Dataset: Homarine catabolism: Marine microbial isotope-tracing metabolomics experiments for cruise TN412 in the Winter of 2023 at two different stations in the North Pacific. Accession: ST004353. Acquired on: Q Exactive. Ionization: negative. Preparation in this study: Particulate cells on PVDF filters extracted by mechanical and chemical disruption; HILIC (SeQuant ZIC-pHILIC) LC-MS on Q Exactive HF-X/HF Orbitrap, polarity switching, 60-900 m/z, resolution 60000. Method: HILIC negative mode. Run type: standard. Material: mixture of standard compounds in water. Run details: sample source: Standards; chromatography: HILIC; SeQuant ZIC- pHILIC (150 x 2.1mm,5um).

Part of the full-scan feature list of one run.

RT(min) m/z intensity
13.78 152.046 9.8e4
13.78 124.058 4.6e4
13.79 213.074 1.5e5
13.79 155.035 6.7e4
13.79 110.024 5.3e4
13.79 220.970 4.6e4
13.82 115.014 4.1e4
13.82 141.066 3.9e4
13.84 110.043 8.9e4
13.84 116.034 5.0e4
13.85 121.040 2.3e5
13.85 142.040 6.5e4
13.85 147.056 6.2e4
13.85 205.073 5.8e4
13.85 172.070 4.2e4
13.85 126.030 3.9e4
13.87 61.017 1.8e5
13.87 245.014 8.3e4
13.87 133.013 6.5e4
13.87 191.093 6.3e4
13.87 72.008 5.5e4
13.87 211.912 4.5e4
13.87 149.054 4.5e4
13.87 132.019 4.5e4
13.87 176.046 4.3e4
13.87 109.003 4.2e4
13.88 134.071 1.5e5
13.88 84.019 1.2e5
13.88 114.019 1.1e5
13.88 158.046 9.0e4
13.88 150.030 7.5e4
13.88 84.044 4.9e4
13.88 199.073 4.8e4
13.88 87.019 4.2e4
13.90 466.003 6.2e4
13.90 239.105 4.0e4
13.91 426.023 1.0e5
13.91 134.046 7.5e4
13.91 84.027 5.3e4
13.93 173.083 1.3e5
